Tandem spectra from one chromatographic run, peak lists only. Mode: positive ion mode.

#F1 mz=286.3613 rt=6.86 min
strong (>30%): 156.1485 165.1279 170.9439 197.0898 218.9144 229.0991 244.9922 247.1552 257.8379 284.2918 284.3307
medium (5-30%): 209.1575 220.9297 247.1239 257.1930 268.2930

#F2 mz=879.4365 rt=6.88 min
strong (>30%): 182.1064 257.1355 451.1137 461.2576 470.7586 516.2428 527.7164 534.3372 587.1692 657.1998 716.2839 724.7759 759.2084 760.2263 775.6760 799.2061 800.2054 801.2238 863.2720 875.4724 876.3116 877.2654

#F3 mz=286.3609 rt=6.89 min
strong (>30%): 220.9356 224.9403 268.2982 284.3304
medium (5-30%): 173.1282 221.1101 253.2071 253.9390 260.1948 261.2100 264.1445 267.2776 284.2923

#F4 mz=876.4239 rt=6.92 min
strong (>30%): 147.0477 148.1169 229.0806 230.0876 293.1165 315.1859 387.2677 445.2635 481.2427 534.1688 562.3189 565.1845 621.1516 644.1317 746.9492 759.2249 832.3810 839.2905 857.3089 860.8640 862.3884 874.2746

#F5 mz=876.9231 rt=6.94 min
strong (>30%): 147.0411 147.0635 148.0520 190.0924 193.1192 218.9242 227.0381 242.9236 265.1200 343.2389 365.2261 371.1783 431.0836 444.1194 491.1507 565.1765 752.2194 763.4261 799.2075 800.5807 857.2470 859.8105

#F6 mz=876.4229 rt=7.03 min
strong (>30%): 147.0493 237.1016 241.1569 265.9607 370.8921 453.2244 485.2744 494.7882 557.1022 703.5451 735.2272 736.2443 781.1393 799.2304 827.4112 828.1898 839.2782 840.2849 857.2910 857.4464 858.2839 874.2872

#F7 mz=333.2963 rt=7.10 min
strong (>30%): 238.1388 253.1939 258.1602 267.1600 288.1834 310.1681 315.1993 324.1247 330.2141 331.2148

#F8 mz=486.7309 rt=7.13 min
strong (>30%): 457.1278 466.1350
medium (5-30%): 117.0756 339.0746 340.0594 347.0629 348.0631 351.0889 357.1697 388.0937 392.1022 397.0879 419.1760 442.1957 448.1237 458.1330 458.2572 465.1289 467.1329 470.0770 475.1383 478.1445

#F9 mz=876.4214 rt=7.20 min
strong (>30%): 161.0535 237.0036 396.1782 415.2579 451.4726 469.2657 485.0730 491.2319 493.1344 501.2579 534.1716 637.7740 700.2137 704.5273 736.2250 840.2866 840.3738 841.3142 855.2747 857.2595 864.6279 871.4633

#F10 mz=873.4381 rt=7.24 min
strong (>30%): 135.0545 147.0468 158.9657 187.0625 191.0320 204.1136 233.0894 317.1226 330.9146 352.8945 388.0218 431.1132 439.1193 479.0999 546.1288 639.1754 741.7902 799.2108 807.3124 838.2679 839.2722 859.4152

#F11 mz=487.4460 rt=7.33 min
strong (>30%): 448.1229 457.1290 466.1353 467.1324
medium (5-30%): 147.0518 234.0429 243.0343 252.1604 279.0600 284.0580 300.0620 304.0908 334.0656 340.0710 362.0753 374.1074 388.0980 403.0162 456.1273 458.1285 478.1388 485.3277

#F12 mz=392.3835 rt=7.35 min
strong (>30%): 221.1754 222.1823 236.1625 250.1772 374.3039 375.3047
medium (5-30%): 128.9506 178.1227 179.1065 192.1356 194.1265 219.1238 219.2770 239.1942 244.0717 249.2025 251.8700 264.1911 264.2226 296.2145 375.1978 390.2691

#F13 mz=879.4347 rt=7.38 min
strong (>30%): 759.2266 877.2615
medium (5-30%): 177.0938 193.0275 362.1327 394.7869 409.2923 527.2469 603.9903 651.1555 668.3681 729.2089 748.5276 797.2044 799.2034 821.6757 849.2717 851.6713 861.2437 862.2603 875.3154 875.8571

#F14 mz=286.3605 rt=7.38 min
strong (>30%): 127.1516 154.9354 159.0840 244.2583 254.1393 259.9323 260.0991 268.2992 284.3294

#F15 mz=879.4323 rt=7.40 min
strong (>30%): 161.1236 205.1264 265.1362 327.9202 347.2019 362.9329 407.1666 432.2824 484.1688 487.3437 519.2967 535.1812 759.2295 792.0797 799.2173 801.2249 804.8706 835.2678 849.2573 861.2722 876.7779 877.2596

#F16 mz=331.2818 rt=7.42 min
strong (>30%): 174.1016 182.0593 193.0118 233.9896 235.0927 274.9059 280.1064 288.1387 306.9863 315.3466 318.8969 327.8273 329.2449

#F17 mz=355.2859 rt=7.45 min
strong (>30%): 99.0543 109.0973 142.1684 148.1226 152.0201 154.0137 170.1551 173.1451 176.9014 187.1552 199.0625 209.1532 211.1839 212.1710 220.9309 236.0730 267.2111 282.0712 317.1689 325.1022 327.8165 353.1990

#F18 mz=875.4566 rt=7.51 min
strong (>30%): 145.0630 147.0449 172.1201 226.9484 341.1634 347.2209 362.9334 363.1115 427.2877 440.1746 579.1721 582.1688 615.1980 626.1331 639.2958 737.2430 773.2441 799.2170 821.2701 839.2929 859.3027 873.2966

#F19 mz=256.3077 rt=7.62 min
strong (>30%): 82.1069 98.0644 102.0909 146.1456 158.9313 168.9939 191.1802 200.2006 217.0997 241.1034

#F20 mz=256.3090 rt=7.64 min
strong (>30%): 68.0781 102.0948 124.1496 130.9694 132.9373 154.8983 163.1527 169.0143 176.0521 185.9911 221.1491 232.9275 233.9094 234.1560 237.1830 239.9612 240.2649 245.1550

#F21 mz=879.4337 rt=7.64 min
strong (>30%): 114.9872 133.0635 147.0428 226.9485 275.1983 315.8789 334.3171 391.2684 413.2104 445.1379 537.2723 716.7277 757.2145 799.2200 839.2962 877.2564
medium (5-30%): 430.9091 527.9188 633.1657 715.0986 720.2156 801.0124

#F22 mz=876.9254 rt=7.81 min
strong (>30%): 106.0723 147.0464 150.1083 158.9625 226.9646 275.0952 288.9207 298.9254 308.9675 311.9440 339.0443 535.3280 565.3434 591.3873 693.1835 733.2616 738.8920 799.4716 800.2073 838.7676 874.4969 875.3350

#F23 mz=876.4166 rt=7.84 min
strong (>30%): 161.1272 219.1110 224.0751 226.9975 243.9402 284.1379 315.1146 441.8900 453.1578 471.2170 578.2272 658.0436 693.8119 735.2993 778.2411 793.2162 800.0676 800.2066 814.2848 837.2235 854.4564 864.0566

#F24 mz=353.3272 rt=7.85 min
strong (>30%): 114.1276 135.1196 148.1230 153.0550 156.9391 179.1062 204.1625 208.1478 232.9835 249.1458 250.1405 270.1929 277.1678 281.2609 288.9185 303.0776 305.1561 322.1358 338.3589 348.1942 351.1877 351.2487

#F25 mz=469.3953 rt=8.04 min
strong (>30%): 466.5362 467.5330
medium (5-30%): 55.9835 140.1423 149.0975 165.1211 262.9235 297.1615 324.0909 325.2058 346.1686 372.2066 375.8430 384.1548 396.2166 446.2567 459.8467 466.2338 466.3207 467.2191 467.7827 467.8258

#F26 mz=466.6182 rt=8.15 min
strong (>30%): 183.0063 223.0575 251.0862 270.3137 280.1967 283.0550 299.2410 327.2154 337.2757 352.1812 355.2797 362.9376 365.1534 380.9797 397.2197 424.3070 426.2766 438.0649 438.9107 442.1933 445.1857 460.1798

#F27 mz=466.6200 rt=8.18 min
strong (>30%): 120.0549 130.0409 172.0399 215.0677 218.9160 226.9518 242.2828 253.0790 284.0461 325.2035 335.0715 340.2450 356.0632 365.1842 368.0606 396.9968 405.2536 415.7996 417.2452 418.2009 461.7722 463.0601

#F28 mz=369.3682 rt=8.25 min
strong (>30%): 135.0523 135.1193 149.0126 158.9641 163.0490 165.0248 200.0626 211.0878 267.0960 269.1480 270.3119 271.0714 288.9111 289.0701 299.0842 301.2318 303.1618 304.8860 307.1764 329.1488 338.1291 339.2203

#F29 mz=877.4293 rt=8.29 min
strong (>30%): 147.0475 148.0475 158.9617 175.0930 195.1013 226.9506 227.9592 235.1223 241.0815 299.1911 402.3453 491.2804 578.2728 709.2439 735.5002 757.2044 758.2060 770.4352 789.2432 830.7710 862.3848 875.2335

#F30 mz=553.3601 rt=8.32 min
strong (>30%): 167.0806 191.0816 226.9573 227.9595 235.1319 263.1215 306.1630 315.6564 415.0808 418.8756 419.1933 474.0891 497.2839 506.0767 510.9809 511.1563 518.3203 519.3264 528.1556 541.1940 551.2850 551.4393

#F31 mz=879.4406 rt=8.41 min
strong (>30%): 148.0412 158.9625 226.9498 259.9177 270.9746 273.1571 315.2264 337.0927 337.8567 355.2231 399.1489 559.1918 561.3912 577.3575 602.8669 727.2120 759.2272 760.2338 800.2047 815.4936 858.2861 877.2538

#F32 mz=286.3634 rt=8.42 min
strong (>30%): 70.0870 111.1129 184.8898 187.0877 220.9373 239.1342 253.0983 284.2900 284.3272

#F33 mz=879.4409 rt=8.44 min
strong (>30%): 147.0428 158.9625 265.9411 288.9195 339.2881 362.9279 365.2607 437.1696 440.1367 449.1698 489.2079 492.8851 496.4297 573.3294 744.4616 800.2525 811.4360 838.3511 842.7641 852.2905 855.2928 872.6037

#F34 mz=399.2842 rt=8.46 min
strong (>30%): 158.9648 201.1514 259.1001 261.1314 263.1319 280.2162 295.3090 298.9342 299.2184 299.2611 310.3454 329.2479 330.9124 335.1408 350.4017 381.1382

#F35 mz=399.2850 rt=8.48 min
strong (>30%): 98.9759 101.0753 113.0254 137.0791 149.1299 177.1614 189.1589 231.1346 240.0765 243.0732 251.1488 264.9619 288.9227 297.2235 299.2336 327.1645 339.2918 357.1493 362.7096 380.1057 397.3578 399.2900

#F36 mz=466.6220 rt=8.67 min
strong (>30%): 382.3158 464.3108
medium (5-30%): 139.9876 149.1322 154.1006 155.9959 187.0085 189.0438 202.9018 242.2856 243.2870 258.8950 323.8472 351.8555 394.9180 406.1792 421.1355 423.8102 433.2961 442.1461 443.1649 464.2295

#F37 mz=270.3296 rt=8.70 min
strong (>30%): 102.8773 185.0784 190.1310 200.1980 237.1742 254.8475

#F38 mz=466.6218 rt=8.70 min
strong (>30%): 464.3137
medium (5-30%): 242.2757 262.9761 303.2280 321.1878 335.2890 352.3250 382.3031 385.1757 401.2903 408.8853 421.1915 421.4447 455.0951 463.2171 463.3557 464.4132

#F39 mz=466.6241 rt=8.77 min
strong (>30%): 152.0590 173.1342 211.1599 228.2834 243.2796 246.8554 262.9207 303.0680 335.2846 335.3211 340.1220 341.0217 353.9469 355.1233 358.1443 397.1493 407.2767 425.3004 447.1787 459.1355 463.2320 463.7815

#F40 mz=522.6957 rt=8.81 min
strong (>30%): 184.8914 193.0804 220.0411 237.0023 252.8848 359.2827 367.2159 367.2464 370.2112 422.1675 428.8493 442.5418 446.1488 458.3603 485.3006 485.8662 499.0193 512.1994 519.3098 520.3007 520.5806 521.1270

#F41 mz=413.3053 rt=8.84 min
strong (>30%): 140.9586 141.1690 144.0368 192.9340 239.2345 244.1808 274.1167 303.2139 327.1197 339.2753 349.1089 351.2853 356.9032 371.1590 372.1548 372.1971 398.7335 409.9398 410.2379 411.1775 411.2218 411.3066

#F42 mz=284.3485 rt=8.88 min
strong (>30%): 52.9578 101.0609 115.0733 143.8412 146.1195 153.1014 177.1607 200.1979 211.0302 217.1584 220.8685 240.9148 242.8706 246.8527 247.2405 254.2602 267.1906 269.3218 271.1241 276.1102 282.1636 282.2773

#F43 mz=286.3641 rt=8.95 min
strong (>30%): 208.2189 284.2966
medium (5-30%): 84.0865 97.1021 127.9999 146.1198 187.1688 202.9242 211.1549 216.9155 220.9311 223.2587 229.2111 238.0149 245.9942 247.1596 266.9309 283.9320 284.3362

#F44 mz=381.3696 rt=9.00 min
strong (>30%): 77.8990 106.9471 107.9639 109.0999 109.1135 110.1039 127.1126 129.1527 137.9187 150.1932 188.0299 236.0970 243.9450 254.9749 292.9129 339.2101 342.7814 365.3204 373.2619 378.7869 379.2742 379.3719

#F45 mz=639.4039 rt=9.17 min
strong (>30%): 407.2182 421.2338 437.1912 451.2183 452.2239 465.2289 466.2358 491.1976 493.2532 503.2383 504.2488 505.2524 507.2762 535.2686 536.2764 552.2745 553.2686 561.2533 579.2621 580.2626 595.3102 621.2679

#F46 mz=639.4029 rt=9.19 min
strong (>30%): 451.2008 465.2306 492.2187 503.2405 507.2709 508.2820 535.2663 537.2465 552.2722 553.2728 637.4611
medium (5-30%): 233.1738 407.2311 422.2474 423.2447 467.2422 504.2443 550.3036 551.2562 551.2982 593.2723 603.2548

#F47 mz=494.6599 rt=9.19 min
strong (>30%): 171.1452 226.9506 237.1127 244.8656 288.9215 289.9166 294.9352 381.3036 385.1832 385.2366 386.0076 395.1658 406.0936 424.8948 435.2184 463.2728 469.1150 492.5479

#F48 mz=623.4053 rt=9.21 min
strong (>30%): 535.2698 545.2554 546.2621 564.2705 573.2493 605.2739 606.2797
medium (5-30%): 475.2060 476.2165 477.2294 485.2346 499.2151 503.2419 504.2441 507.2325 508.2743 517.2311 517.2767 536.2691 547.2498 563.2612 574.2454

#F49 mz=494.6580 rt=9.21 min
strong (>30%): 147.0482 158.9667 169.0459 189.0213 193.1220 196.1059 209.0404 226.9480 245.9594 270.3121 288.9237 316.8555 356.9064 357.1440 362.9266 381.2949 385.2419 386.2403 424.8621 425.1287 469.3478 492.3400

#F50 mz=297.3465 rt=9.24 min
strong (>30%): 256.2634 257.2634
medium (5-30%): 98.0948 135.0549 158.9670 161.0207 184.8841 217.1411 231.9211 238.2556 239.2412 255.8907 259.2725 278.1842 295.2419
weak (<5%): 258.2610 295.1203

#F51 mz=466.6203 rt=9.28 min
strong (>30%): 97.0260 135.1155 141.0161 157.1938 210.0900 218.9517 238.1875 251.0986 296.7643 315.9510 365.1391 371.1557 381.0376 383.9054 397.3344 416.2344 443.2353 446.2817 449.3470 464.2732 464.3075

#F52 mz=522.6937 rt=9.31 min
strong (>30%): 137.0932 177.1139 184.8898 216.8927 225.8803 228.9589 231.0985 231.1941 270.3177 270.8732 280.1299 308.8893 325.1991 400.6889 455.9593 475.2831 475.9079 481.3710 497.0685 504.8932 513.1620 520.5767

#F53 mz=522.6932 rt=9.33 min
strong (>30%): 157.1016 179.8251 197.0917 215.1381 240.1754 243.9676 270.3119 311.2227 320.8613 321.8735 366.0408 440.2870 443.2312 450.2965 479.9794 494.2909 503.3486 506.3472 507.4985 508.5255 520.4308 520.5982

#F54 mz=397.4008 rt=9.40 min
strong (>30%): 127.9870 134.0954 135.1157 152.1487 161.1301 189.1676 252.8710 319.2351 353.1830 353.9200 357.1427 383.2593

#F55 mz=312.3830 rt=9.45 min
strong (>30%): 188.9872 198.2307 207.8326 235.1363 275.2751 279.2288 280.0406 309.8384 310.3125

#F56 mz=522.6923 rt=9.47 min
strong (>30%): 134.9980 159.1061 163.0683 199.1734 203.2148 226.9530 255.1260 270.3145 271.0739 273.1417 309.3417 320.8696 364.2475 369.1665 373.7106 394.1574 427.3137 455.4810 486.8845 490.8615 519.3575 520.3918

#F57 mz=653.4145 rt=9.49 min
strong (>30%): 451.2168 465.2235 466.2315 503.2435 522.2983 549.2832 550.2870 551.2623 552.2716 553.2784 566.2888 576.2686 593.2686 620.4048 620.9091 621.3974
medium (5-30%): 257.1100 277.1789 421.2366 492.2094 609.2899 636.2866

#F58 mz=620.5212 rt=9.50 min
strong (>30%): 177.1093 186.1291 187.0396 197.0507 211.0437 215.1740 226.9491 249.1550 264.1672 275.2010 486.8699 499.2022 504.2279 505.2442 575.3921 575.4733 584.8618 605.2719 617.4629 617.9345 618.4288 618.9410

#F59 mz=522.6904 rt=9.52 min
strong (>30%): 149.0967 184.8989 211.2143 218.9232 256.0678 270.3142 274.1326 288.9223 311.2626 320.8627 321.8828 334.7057 344.2924 385.1791 388.8405 399.2541 405.3561 519.4915 520.5740

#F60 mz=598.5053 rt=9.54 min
strong (>30%): 193.0769 226.9498 243.1707 275.1615 284.2692 310.9328 350.8433 362.9315 402.1817 408.1129 466.9201 498.9045 523.7111 529.8258 562.8752 583.4288 594.9183 595.3538 595.7339 595.9282 596.3182 596.4399

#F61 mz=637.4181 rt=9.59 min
strong (>30%): 549.2828 559.2698 560.2720 619.2935
medium (5-30%): 226.9570 362.9255 407.2221 422.2425 430.9157 473.2380 476.2221 485.2391 486.2442 500.2146 503.2375 514.2307 550.2935 561.2766 587.2648 588.2695 605.2729 620.2922

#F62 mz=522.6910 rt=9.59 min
strong (>30%): 184.8883 231.1992 237.1118 265.1381 267.1571 270.3100 283.0793 320.8551 347.3522 358.1557 388.8506 426.8204 439.1455 440.4641 464.5152 486.7792 498.9442 520.4147 520.5735

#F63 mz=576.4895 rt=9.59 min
strong (>30%): 199.0976 226.9412 246.1052 280.3475 288.9194 336.7544 337.3170 371.1649 380.7751 439.7587 493.1257 506.2954 515.0995 540.3422 541.8464 550.2760 560.1684 565.8810 572.7983 573.3890 573.8987 574.4113

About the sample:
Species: Cyanobacteria
Instrument: maXis
Preparation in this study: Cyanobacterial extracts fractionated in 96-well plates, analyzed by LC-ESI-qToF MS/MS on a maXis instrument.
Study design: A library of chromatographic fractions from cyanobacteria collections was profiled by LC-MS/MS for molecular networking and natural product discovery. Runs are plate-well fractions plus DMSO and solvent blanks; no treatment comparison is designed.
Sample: method: LC-ESI-qToF MS/MS, maXis
Project: Cyanobacteria
